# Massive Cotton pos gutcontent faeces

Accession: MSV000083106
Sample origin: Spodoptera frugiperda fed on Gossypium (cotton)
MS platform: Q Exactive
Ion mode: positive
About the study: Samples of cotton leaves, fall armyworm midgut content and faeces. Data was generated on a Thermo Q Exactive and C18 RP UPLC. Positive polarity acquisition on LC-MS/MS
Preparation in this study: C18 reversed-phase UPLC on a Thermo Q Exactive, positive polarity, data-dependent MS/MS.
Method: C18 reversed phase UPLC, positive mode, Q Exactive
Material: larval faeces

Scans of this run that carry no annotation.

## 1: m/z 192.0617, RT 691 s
[68.9828:32]  [72.0451:26]  [82.0144:59]  [86.9935:22]  [96.9957:29]  [100.0249:76]  [110.0091:276]  [113.9641:26]
[118.9843:36]  [123.9646:88]  [128.0195:999]  [146.0298:118]  [148.9772:21]  [151.0243:25]  [151.0354:149]  [163.1122:20]
[168.9403:21]  [169.0347:54]

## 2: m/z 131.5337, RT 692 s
[65.9885:22]  [74.9339:23]  [78.9996:346]  [79.0185:92]  [88.0048:999]  [93.0516:24]  [97.0101:81]  [100.0146:42]
[100.0320:24]  [111.0208:46]  [111.9695:26]  [115.9644:194]

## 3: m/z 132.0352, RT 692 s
[61.0210:18]  [69.9942:23]  [78.9995:184]  [79.9972:111]  [88.0048:999]  [89.0025:628]  [97.0101:170]  [98.0077:74]
[100.0143:55]  [111.0206:58]  [112.0181:48]  [115.9645:133]  [116.9722:31]  [117.9597:83]  [122.0193:29]  [129.1400:19]

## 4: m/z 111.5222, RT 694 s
[56.9654:30]  [59.9309:11]  [60.0450:17]  [78.9996:211]  [79.0184:34]  [79.9973:146]  [80.0350:15]  [81.1144:10]
[88.0048:999]  [89.0025:614]  [89.0401:22]  [90.9771:10]  [91.0063:10]  [97.0100:118]  [97.0460:13]  [98.0078:73]

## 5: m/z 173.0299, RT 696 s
[80.9934:28]  [89.9403:31]  [90.9408:22]  [99.0035:43]  [104.0091:79]  [105.9352:21]  [107.9508:34]  [122.0195:427]
[128.9512:68]  [130.9664:89]  [132.0037:351]  [145.0351:36]  [146.9617:21]  [148.9770:75]  [149.9405:27]  [149.9770:64]
[150.0143:999]  [173.0302:99]

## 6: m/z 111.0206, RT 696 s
[56.9656:29]  [78.9996:315]  [88.0049:999]  [97.0102:70]  [100.0141:18]

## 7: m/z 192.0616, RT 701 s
[68.9827:39]  [72.0449:25]  [78.9851:20]  [82.0144:55]  [86.9933:38]  [96.9956:58]  [100.0247:53]  [110.0091:329]
[118.0352:16]  [118.9841:17]  [123.9647:75]  [128.0195:999]  [141.9586:22]  [146.0298:115]  [150.0218:18]  [151.0353:134]
[151.1119:50]  [169.0347:53]

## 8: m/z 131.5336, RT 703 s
[78.9996:246]  [79.0185:63]  [88.0048:999]  [97.0100:113]  [111.0208:34]  [115.9643:144]

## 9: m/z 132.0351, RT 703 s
[70.9919:21]  [78.9996:203]  [79.0184:29]  [79.9973:111]  [88.0048:999]  [89.0025:643]  [97.0100:125]  [98.0076:99]
[100.0144:69]  [110.9122:17]  [111.0204:47]  [112.0184:69]  [115.9643:108]  [116.9721:24]  [117.9596:76]  [118.9676:40]

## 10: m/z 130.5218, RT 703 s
[76.0023:358]  [76.9210:119]  [78.9977:133]  [85.0074:999]  [87.0045:196]  [89.9405:210]  [107.9509:176]  [108.0232:406]
[126.9724:834]

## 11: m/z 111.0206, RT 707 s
[56.9655:25]  [58.0775:20]  [60.0451:27]  [69.9943:23]  [78.9996:244]  [88.0048:999]  [97.0101:82]

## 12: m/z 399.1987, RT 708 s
[72.0112:17]  [81.8759:16]  [94.9755:19]  [149.0451:78]  [167.0556:129]  [169.0353:18]  [185.2260:18]  [295.2679:15]
[319.1946:42]  [338.1848:23]  [399.1990:999]

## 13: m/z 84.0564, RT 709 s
[53.9394:60]  [56.0502:590]  [59.9852:59]  [84.0561:999]

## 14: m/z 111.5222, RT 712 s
[56.9655:26]  [60.0451:20]  [69.9942:16]  [78.9996:184]  [79.0184:30]  [79.9973:161]  [80.0350:18]  [88.0048:999]
[89.0025:674]  [89.0400:22]  [91.0064:27]  [97.0100:95]  [98.0078:65]

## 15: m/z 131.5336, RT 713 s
[78.9996:227]  [79.0185:54]  [88.0048:999]  [88.8652:21]  [97.0100:100]  [100.0142:23]  [111.0209:41]  [115.9643:129]

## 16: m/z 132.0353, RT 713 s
[58.9471:25]  [63.0521:19]  [69.9945:27]  [78.9996:216]  [79.9973:76]  [88.0048:999]  [89.0025:794]  [91.0090:33]
[97.0099:141]  [97.9768:24]  [98.0077:102]  [100.0144:81]  [111.0207:50]  [112.0184:34]  [115.9644:164]  [116.9723:52]
[117.9598:94]  [122.0195:26]

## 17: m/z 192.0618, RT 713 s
[68.9433:18]  [68.9827:35]  [72.0450:28]  [78.9851:23]  [82.0144:89]  [86.9932:26]  [96.9955:51]  [100.0247:77]
[110.0091:330]  [118.9841:43]  [123.9646:74]  [128.0195:999]  [146.0300:124]  [149.0727:23]  [150.0217:29]  [151.0354:149]
[168.9834:17]  [169.0346:36]

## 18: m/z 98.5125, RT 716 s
[56.0501:744]  [57.9264:726]  [70.0657:702]  [82.0657:999]  [85.0356:682]

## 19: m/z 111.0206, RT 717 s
[78.9996:468]  [88.0048:999]  [97.0101:51]

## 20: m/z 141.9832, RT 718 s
[59.9310:90]  [100.9574:114]  [101.0952:36]  [118.9677:999]  [141.9836:124]

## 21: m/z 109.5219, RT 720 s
[65.9930:37]  [68.9942:22]  [74.9982:31]  [77.0018:23]  [77.9994:927]  [86.0069:35]  [87.0046:999]  [89.0088:33]

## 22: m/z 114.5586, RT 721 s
[53.0193:30]  [62.0246:254]  [69.0706:46]  [71.0298:999]  [73.0473:42]  [80.0351:31]  [81.9963:69]  [82.9949:128]
[83.0383:35]  [91.0015:97]  [91.0579:57]  [92.0002:69]  [94.0459:52]

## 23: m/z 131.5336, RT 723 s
[55.9203:22]  [71.9123:23]  [78.9996:250]  [79.0183:92]  [83.9973:22]  [88.0048:999]  [97.0098:101]  [111.0206:85]
[112.0627:21]  [112.9180:20]  [113.1115:22]  [115.1137:20]  [115.9644:173]  [116.9720:54]

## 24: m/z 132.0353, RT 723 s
[76.0043:14]  [78.9995:127]  [79.0184:32]  [79.9972:113]  [88.0048:999]  [89.0025:652]  [91.0092:24]  [97.0099:103]
[98.0078:96]  [100.0143:48]  [111.0205:65]  [112.0184:39]  [115.9642:141]  [116.9722:35]  [117.9597:72]

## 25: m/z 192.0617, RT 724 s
[68.9828:29]  [72.0450:27]  [78.9852:27]  [82.0144:62]  [86.9933:29]  [96.9956:49]  [100.0245:58]  [105.0037:19]
[110.0090:326]  [118.9842:18]  [123.9646:82]  [128.0195:999]  [141.9593:16]  [146.0299:133]  [150.0218:16]  [151.0244:25]
[151.0352:170]  [169.0345:49]

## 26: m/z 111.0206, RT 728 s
[54.0734:21]  [78.9996:332]  [88.0048:999]  [97.0099:96]

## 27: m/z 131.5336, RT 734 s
[78.9996:240]  [88.0048:999]  [97.0100:94]  [115.9644:139]  [116.9721:33]

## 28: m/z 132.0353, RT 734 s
[70.0132:18]  [78.9995:127]  [79.0184:27]  [79.9088:19]  [79.9971:84]  [88.0048:999]  [89.0025:686]  [97.0102:104]
[98.0078:95]  [100.0144:60]  [111.0207:67]  [112.0184:80]  [115.9643:124]  [116.9723:32]  [117.9598:82]  [118.9676:22]

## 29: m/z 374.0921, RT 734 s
[222.0339:43]  [250.0290:42]  [251.0365:36]  [264.0442:24]  [268.0391:332]  [269.0470:23]  [274.0524:193]  [277.0156:56]
[291.0544:23]  [295.0272:53]  [300.0314:53]  [310.0495:27]  [318.0417:55]  [328.0601:48]  [333.0656:999]  [351.0764:296]
[351.1472:33]  [374.0923:131]

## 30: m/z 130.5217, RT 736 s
[76.0022:354]  [77.9995:129]  [85.0074:999]  [88.0100:208]  [89.9403:247]  [97.0157:197]  [99.1076:135]  [106.0236:149]
[108.0232:592]  [113.9643:131]  [126.9722:856]

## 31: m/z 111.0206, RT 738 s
[77.9994:23]  [78.9996:318]  [88.0048:999]  [97.0100:71]  [97.0596:20]

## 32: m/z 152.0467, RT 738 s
[69.9942:47]  [70.0132:16]  [78.9995:233]  [79.0185:121]  [88.0048:999]  [91.0091:36]  [97.0100:135]  [100.0110:12]
[100.0144:76]  [111.0206:477]  [115.9644:138]  [116.9722:19]  [129.0202:15]  [133.9748:81]  [138.9801:87]

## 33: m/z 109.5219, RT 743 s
[67.0548:11]  [68.9941:24]  [72.9378:21]  [74.9983:11]  [77.0017:40]  [77.9994:999]  [86.0069:43]  [87.0046:880]
[89.0088:12]  [90.9484:13]  [96.0099:12]  [96.1163:10]

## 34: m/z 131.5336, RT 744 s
[50.9977:25]  [51.9124:25]  [70.0133:36]  [78.9995:233]  [79.0183:46]  [88.0048:999]  [97.0100:96]  [111.0206:69]
[115.9644:125]  [125.9627:26]

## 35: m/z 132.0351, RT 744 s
[54.9745:15]  [56.9655:17]  [69.9943:23]  [78.9996:137]  [79.0184:47]  [79.9973:135]  [88.0048:999]  [89.0025:637]
[91.0092:21]  [97.0100:133]  [98.0077:111]  [100.0145:74]  [111.0205:80]  [112.0182:55]  [115.9644:155]  [116.9721:38]
[117.9596:64]  [118.9673:28]

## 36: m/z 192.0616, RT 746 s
[68.9828:31]  [72.0450:35]  [82.0143:77]  [86.9932:36]  [91.9655:13]  [96.9955:58]  [100.0248:77]  [109.9792:15]
[110.0091:296]  [118.9846:19]  [123.9645:83]  [128.0195:999]  [141.9589:20]  [146.0299:108]  [150.0217:29]  [151.0353:163]
[160.0971:15]  [169.0347:49]

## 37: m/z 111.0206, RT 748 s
[53.9374:21]  [56.9657:25]  [77.9993:46]  [78.9996:336]  [88.0049:999]  [97.0099:79]

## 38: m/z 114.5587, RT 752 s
[54.9450:29]  [62.0245:328]  [69.0706:40]  [71.0298:999]  [73.0474:58]  [81.9965:69]  [82.0647:28]  [82.9124:26]
[82.9949:149]  [91.0014:119]  [91.0581:40]  [92.0002:42]  [94.0458:29]  [96.0811:38]  [100.0251:27]  [104.9609:31]

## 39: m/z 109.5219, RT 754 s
[65.9930:15]  [68.9942:19]  [72.9378:26]  [74.9983:15]  [77.0017:19]  [77.9994:999]  [85.0070:10]  [86.0070:18]
[87.0047:887]  [89.0089:30]  [90.9482:13]  [96.0098:15]  [98.0138:13]

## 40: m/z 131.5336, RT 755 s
[67.9160:28]  [78.9996:280]  [79.0184:58]  [88.0048:999]  [97.0100:135]  [98.0569:24]  [111.0207:43]  [115.9644:155]
[116.9722:30]

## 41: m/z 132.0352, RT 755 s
[69.9942:24]  [78.9995:261]  [79.0185:46]  [79.9973:142]  [88.0048:999]  [89.0025:752]  [91.0093:33]  [97.0101:154]
[98.0077:111]  [100.0144:41]  [111.0205:59]  [112.0184:75]  [115.9647:127]  [116.9721:56]  [117.9598:120]  [118.9676:34]

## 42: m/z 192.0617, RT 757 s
[68.9828:30]  [72.0449:41]  [78.9852:22]  [82.0143:79]  [86.9932:29]  [96.9956:75]  [100.0248:68]  [105.9541:23]
[110.0091:332]  [118.9844:24]  [123.9646:77]  [128.0195:999]  [146.0298:95]  [146.9803:21]  [150.0214:19]  [151.0353:163]
[168.9980:31]  [169.0345:41]

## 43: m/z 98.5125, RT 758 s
[57.0455:907]  [81.0704:999]

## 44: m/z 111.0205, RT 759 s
[56.9655:22]  [75.8963:18]  [77.9995:33]  [78.9995:277]  [87.0046:23]  [88.0048:999]  [97.0101:95]  [98.9618:24]

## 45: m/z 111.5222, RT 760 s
[56.9655:24]  [78.9996:267]  [79.9973:156]  [88.0048:999]  [89.0025:621]  [91.0065:17]  [97.0101:82]  [98.0077:50]

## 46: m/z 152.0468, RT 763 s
[69.9942:42]  [70.0133:10]  [78.9995:245]  [79.0185:91]  [88.0048:999]  [91.0092:32]  [97.0100:143]  [100.0110:11]
[100.0144:78]  [111.0206:477]  [115.9643:131]  [116.9722:17]  [129.0200:19]  [133.9747:87]  [138.9800:91]

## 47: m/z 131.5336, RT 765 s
[78.9995:285]  [88.0048:999]  [97.0100:71]  [111.0207:54]  [115.9643:193]  [116.9721:30]  [124.0206:22]

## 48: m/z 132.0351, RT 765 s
[69.9945:18]  [70.9278:21]  [78.9995:247]  [79.9972:115]  [84.0825:22]  [88.0048:999]  [89.0025:670]  [97.0100:162]
[98.0076:82]  [100.0144:25]  [111.0205:64]  [112.0182:25]  [115.9642:143]  [116.9720:38]  [117.9599:71]

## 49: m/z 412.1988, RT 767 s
[86.0969:182]  [158.9949:155]  [173.0110:181]  [189.0056:234]  [201.0418:111]  [203.0212:112]  [213.0418:109]  [215.0575:264]
[247.0472:158]  [271.0836:103]  [319.1944:326]  [321.2095:320]  [337.2045:124]  [339.2210:276]  [353.1620:121]  [369.1569:999]
[371.1732:875]  [410.1846:105]

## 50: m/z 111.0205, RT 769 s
[77.9992:22]  [78.9995:408]  [87.0045:27]  [88.0048:999]  [97.0099:72]

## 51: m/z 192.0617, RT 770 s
[68.9829:46]  [72.0450:52]  [78.9853:20]  [82.0144:62]  [86.9931:36]  [96.9956:91]  [100.0249:87]  [105.0036:25]
[109.9789:16]  [110.0090:285]  [118.9841:29]  [123.9645:85]  [128.0195:999]  [146.0299:149]  [150.0216:24]  [151.0353:196]
[168.9989:20]  [169.0347:41]

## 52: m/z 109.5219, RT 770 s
[68.9940:11]  [71.9407:12]  [72.9377:30]  [77.0017:28]  [77.9994:999]  [86.0068:30]  [87.0046:930]  [89.0087:15]
[90.9480:12]  [96.0100:12]  [98.0138:11]

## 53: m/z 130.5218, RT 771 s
[53.9768:70]  [66.9969:87]  [67.9355:90]  [76.0021:224]  [77.9994:139]  [85.0074:999]  [85.9456:83]  [86.0640:74]
[87.0046:339]  [87.0160:107]  [89.9405:100]  [97.0156:189]  [107.9510:103]  [108.0232:435]  [113.9640:138]  [123.8713:79]
[126.9722:613]  [128.9516:78]

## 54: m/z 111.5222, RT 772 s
[56.9654:31]  [78.9996:265]  [79.0185:39]  [79.9973:234]  [80.0350:26]  [88.0048:999]  [89.0025:777]  [97.0099:104]
[98.0076:96]  [98.1242:20]

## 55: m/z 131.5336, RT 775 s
[53.0292:22]  [78.9996:274]  [79.0185:59]  [88.0048:999]  [97.0099:113]  [111.0205:57]  [112.0029:30]  [115.9643:140]
[116.9722:44]  [125.8335:25]

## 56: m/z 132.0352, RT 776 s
[66.0129:16]  [72.9612:17]  [78.9996:169]  [79.0184:27]  [79.9973:161]  [88.0048:999]  [89.0025:652]  [91.0095:16]
[97.0101:112]  [98.0079:103]  [100.0144:38]  [108.1398:18]  [111.0205:57]  [112.0183:49]  [115.9644:114]  [116.9720:34]
[117.9596:57]  [118.9681:22]

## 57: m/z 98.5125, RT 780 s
[71.0636:999]

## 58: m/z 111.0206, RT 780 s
[67.0671:22]  [68.9415:23]  [78.9996:368]  [83.9971:23]  [88.0048:999]  [89.8615:20]  [93.0024:26]  [97.0101:92]

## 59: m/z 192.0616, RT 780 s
[68.9829:43]  [72.0450:61]  [78.9852:32]  [82.0144:69]  [86.9933:48]  [96.9956:104]  [100.0246:74]  [109.9792:21]
[110.0090:301]  [118.9844:26]  [123.9646:77]  [128.0195:999]  [141.9592:26]  [146.0299:92]  [146.9808:19]  [150.0218:39]
[151.0355:177]  [169.0345:42]

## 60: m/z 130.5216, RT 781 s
[67.9355:183]  [76.0021:189]  [85.0074:999]  [85.9093:111]  [87.0045:309]  [89.9405:154]  [97.0153:269]  [108.0231:862]
[126.9723:824]

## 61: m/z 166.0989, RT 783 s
[83.9303:34]  [84.0120:172]  [102.0223:392]  [115.9644:44]  [120.0326:93]  [120.0807:23]  [121.9866:33]  [123.0443:49]
[124.9563:34]  [124.9778:28]  [125.0377:65]  [137.0137:32]  [138.9570:30]  [142.9669:999]  [143.0486:40]  [151.0755:863]
[166.0989:476]

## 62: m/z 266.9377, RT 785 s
[81.0705:33]  [83.0861:38]  [95.0862:34]  [97.1016:35]  [109.1014:36]  [119.0495:183]  [135.1169:34]  [184.8849:57]
[185.1285:240]  [194.1339:999]  [202.8955:192]  [203.1391:866]  [212.1440:110]  [220.9062:284]  [225.9114:34]  [226.1550:69]
[243.9210:62]  [249.1846:52]

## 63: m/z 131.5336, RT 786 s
[78.9996:275]  [79.0184:51]  [88.0048:999]  [97.0100:122]  [100.0145:48]  [111.0206:80]  [115.9643:201]  [116.9000:32]
[116.9721:43]

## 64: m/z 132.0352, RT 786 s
[53.9528:17]  [78.9996:218]  [79.0183:35]  [79.9972:133]  [88.0048:999]  [89.0025:676]  [91.0092:50]  [97.0101:132]
[98.0077:84]  [100.0144:53]  [111.0207:88]  [112.0184:77]  [115.9643:146]  [116.9722:28]  [117.9597:79]  [118.9673:22]

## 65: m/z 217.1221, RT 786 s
[57.0706:681]  [69.0705:658]  [81.0706:518]  [97.9919:584]  [109.1012:644]  [116.9719:463]  [133.9303:675]  [134.0486:743]
[135.1169:557]  [143.0545:683]  [167.0904:944]  [176.0958:999]

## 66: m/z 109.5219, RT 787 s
[65.9931:12]  [67.0548:22]  [68.9940:21]  [72.9378:22]  [74.9982:11]  [77.0017:21]  [77.9994:999]  [81.0704:11]
[86.0068:29]  [87.0046:739]  [89.0087:19]  [90.9483:13]  [96.0096:15]

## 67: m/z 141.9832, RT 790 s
[59.9309:111]  [100.9571:104]  [109.1452:28]  [118.9676:999]  [141.9832:95]

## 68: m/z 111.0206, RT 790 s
[56.9654:25]  [57.9356:28]  [69.9941:27]  [77.9996:25]  [78.9996:413]  [88.0048:999]  [97.0098:90]  [105.9678:22]

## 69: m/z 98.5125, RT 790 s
[56.0500:462]  [57.0454:999]  [70.0656:395]  [75.9527:362]

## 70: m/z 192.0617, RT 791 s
[68.9828:31]  [72.0451:50]  [78.9852:30]  [82.0145:71]  [86.9932:23]  [96.9956:65]  [100.0248:73]  [110.0091:301]
[118.0354:19]  [118.9840:35]  [123.9647:67]  [128.0195:999]  [141.9591:16]  [146.0299:114]  [146.9806:28]  [150.0218:36]
[151.0353:157]  [169.0348:36]

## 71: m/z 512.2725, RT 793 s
[52.0419:39]  [98.8714:44]  [166.9456:112]  [176.9309:63]  [192.8419:53]  [194.9409:999]  [212.9511:265]  [215.9801:117]
[217.9568:997]  [219.9855:53]  [235.9670:133]  [258.9827:64]  [351.7550:47]

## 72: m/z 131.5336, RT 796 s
[78.9995:342]  [79.0184:63]  [88.0048:999]  [91.0090:25]  [97.0098:103]  [100.0141:50]  [104.0424:25]  [104.8712:27]
[111.0207:59]  [115.9642:193]  [117.9786:22]

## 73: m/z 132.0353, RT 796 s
[78.9996:219]  [79.0185:59]  [79.9972:139]  [88.0048:999]  [89.0025:618]  [91.0092:27]  [97.0101:128]  [97.0415:23]
[98.0077:93]  [100.0143:58]  [111.0206:62]  [112.0186:52]  [115.9644:141]  [117.9598:94]

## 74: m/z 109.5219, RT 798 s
[65.9930:22]  [68.9942:16]  [72.9378:32]  [74.9982:21]  [77.0019:29]  [77.9994:999]  [86.0070:31]  [87.0046:833]
